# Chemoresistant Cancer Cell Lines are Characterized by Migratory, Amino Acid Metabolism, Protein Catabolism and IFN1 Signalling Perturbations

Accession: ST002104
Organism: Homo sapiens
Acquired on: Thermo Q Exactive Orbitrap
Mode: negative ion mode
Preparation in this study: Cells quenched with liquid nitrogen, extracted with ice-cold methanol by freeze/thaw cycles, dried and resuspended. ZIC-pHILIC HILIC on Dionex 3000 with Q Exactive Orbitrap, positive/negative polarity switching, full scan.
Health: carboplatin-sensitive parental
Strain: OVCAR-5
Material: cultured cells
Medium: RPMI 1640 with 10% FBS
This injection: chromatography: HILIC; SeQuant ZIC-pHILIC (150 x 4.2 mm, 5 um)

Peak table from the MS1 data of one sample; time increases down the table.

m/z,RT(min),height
866.5058,2.98,3.2e5
871.4319,2.98,2.7e5
719.4865,3.00,1.3e6
771.5165,3.00,1.3e6
793.5005,3.00,7.3e5
583.5240,3.00,5.9e5
85.9505,3.00,5.1e5
791.4848,3.00,3.9e5
741.4256,3.00,3.8e5
86.0614,3.00,2.8e5
769.5004,3.00,2.7e5
571.1800,3.01,8.9e5
287.1425,3.01,8.7e5
573.1779,3.01,7.9e5
654.4907,3.01,6.1e5
797.5310,3.01,5.3e5
799.5444,3.01,4.1e5
717.4717,3.01,3.6e5
672.4570,3.01,3.3e5
272.1190,3.03,8.1e5
585.2032,3.03,7.9e5
652.4925,3.03,7.3e5
280.1346,3.03,6.1e5
475.2888,3.03,4.1e5
589.1993,3.03,3.5e5
666.0588,3.03,3.3e5
909.5461,3.03,3.2e5
859.5334,3.04,1.4e6
392.7602,3.04,1.4e6
889.5777,3.04,1.2e6
732.4802,3.04,9.9e5
800.5437,3.04,9.5e5
379.7527,3.04,6.7e5
808.5095,3.04,5.0e5
810.5268,3.04,4.5e5
875.5625,3.04,4.3e5
266.1190,3.04,4.3e5
911.5626,3.04,4.0e5
378.7453,3.04,3.7e5
367.7291,3.04,2.6e5
677.4201,3.04,2.5e5
885.5467,3.06,2.1e6
835.5298,3.06,1.7e6
883.5330,3.06,1.7e6
887.5628,3.06,1.5e6
814.5580,3.06,1.0e6
465.3052,3.06,1.0e6
812.5438,3.06,9.7e5
772.5171,3.06,9.3e5
784.5116,3.06,7.6e5
499.3789,3.06,7.4e5
393.3730,3.06,6.9e5
95.7304,3.06,5.4e5
807.5014,3.06,4.9e5
650.4951,3.06,4.6e5
915.5935,3.06,4.6e5
802.5606,3.06,4.4e5
417.2096,3.06,4.4e5
463.2640,3.06,3.9e5
1175.7738,3.06,3.6e5
743.4246,3.06,3.3e5
778.5177,3.06,2.9e5
485.3631,3.06,2.9e5
365.3417,3.07,2.4e6
758.4961,3.07,1.8e6
274.1262,3.07,9.5e5
337.3109,3.07,8.9e5
393.7668,3.07,8.1e5
363.3263,3.07,4.5e5
365.7320,3.07,4.1e5
87.3944,3.07,3.6e5
656.4890,3.07,3.1e5
649.3890,3.07,2.8e5
551.4311,3.07,2.7e5
95.8417,3.07,2.6e5
535.2819,3.09,2.0e6
367.3574,3.09,8.5e5
500.3816,3.09,4.2e5
341.1946,3.09,3.4e5
337.2048,3.09,2.8e5
87.3922,3.09,2.6e5
239.0591,3.10,5.6e5
238.1078,3.10,5.2e5
655.4200,3.10,4.1e5
284.2167,3.10,3.5e5
292.8010,3.10,3.4e5
901.5440,3.10,3.4e5
292.7498,3.10,3.1e5
391.3574,3.10,2.7e5
283.8006,3.12,1.3e6
285.7988,3.13,1.4e6
309.2794,3.13,1.2e6
396.2173,3.13,1.0e6
791.5359,3.13,9.4e5
259.1114,3.13,7.2e5
183.0118,3.13,5.7e5
481.6295,3.13,4.9e5
372.7333,3.13,4.9e5
387.1838,3.13,4.3e5
392.6974,3.15,1.1e6
763.5030,3.15,1.0e6
394.6954,3.15,8.3e5
777.5188,3.15,6.6e5
327.1796,3.15,6.6e5
230.8271,3.15,5.5e5
229.7907,3.15,5.4e5
669.4749,3.15,3.9e5
312.2989,3.17,1.1e6
339.3264,3.17,9.2e5
397.2239,3.17,5.0e5
376.7296,3.17,5.0e5
398.3259,3.17,4.7e5
221.7889,3.17,4.7e5
683.4923,3.17,3.8e5
408.6931,3.17,2.8e5
764.5116,3.18,1.4e6
309.1726,3.18,1.3e6
714.5062,3.18,9.5e5
561.0246,3.18,7.8e5
374.7316,3.18,7.4e5
371.2186,3.18,4.0e5
372.1970,3.18,4.0e5
221.8619,3.18,3.0e5
336.3265,3.20,2.8e6
326.1873,3.20,2.7e6
353.1991,3.20,1.1e6
509.2874,3.20,6.3e5
294.1799,3.20,5.2e5
396.6935,3.20,3.8e5
393.2765,3.21,1.6e6
368.2876,3.21,1.5e6
472.0925,3.23,1.4e6
722.5115,3.23,1.0e6
750.5405,3.23,6.3e5
563.0222,3.23,6.2e5
255.1877,3.24,1.8e6
470.0948,3.24,1.3e6
403.3045,3.24,1.1e6
267.2328,3.24,7.5e5
250.1441,3.24,7.5e5
390.6990,3.24,7.3e5
315.7305,3.24,5.7e5
375.3114,3.26,2.4e6
614.5432,3.26,2.4e6
723.5947,3.26,2.4e6
715.6088,3.26,1.8e6
255.1748,3.26,1.2e6
743.5409,3.26,8.5e5
313.7332,3.26,7.2e5
373.1686,3.26,6.9e5
221.8114,3.26,5.9e5
171.1023,3.26,5.2e5
228.8296,3.26,4.4e5
390.2857,3.27,2.1e6
418.3168,3.27,1.8e6
766.5259,3.27,1.1e6
337.3300,3.27,9.9e5
790.5246,3.27,9.8e5
374.2646,3.27,8.4e5
740.5011,3.27,8.0e5
157.1230,3.27,6.7e5
94.0675,3.27,3.7e5
343.3213,3.29,2.2e6
283.2215,3.29,1.6e6
844.5680,3.29,1.2e6
371.2785,3.29,1.0e6
331.2760,3.29,8.1e5
372.1969,3.29,7.3e5
255.2546,3.30,2.8e6
687.5765,3.30,2.3e6
255.2690,3.30,1.9e6
724.5975,3.30,1.2e6
365.2457,3.30,1.2e6
205.8671,3.30,7.0e5
444.0614,3.32,1.6e6
742.5384,3.32,1.5e6
255.2844,3.32,1.5e6
344.1660,3.32,8.3e5
299.2587,3.33,2.0e6
283.2022,3.33,1.1e6
446.0587,3.33,8.0e5
391.2886,3.33,6.6e5
722.5977,3.33,5.5e5
239.2015,3.33,5.1e5
442.0633,3.35,1.4e6
688.5805,3.35,1.3e6
280.2365,3.35,1.0e6
389.3264,3.35,9.8e5
298.2469,3.35,7.8e5
343.1696,3.35,6.6e5
297.2800,3.35,4.7e5
375.2723,3.36,1.0e6
286.2727,3.36,9.4e5
221.1813,3.36,7.7e5
359.2229,3.36,6.7e5
565.5593,3.36,5.6e5
530.9957,3.36,5.1e5
277.1802,3.38,2.4e6
255.0874,3.38,8.1e5
169.0981,3.38,5.3e5
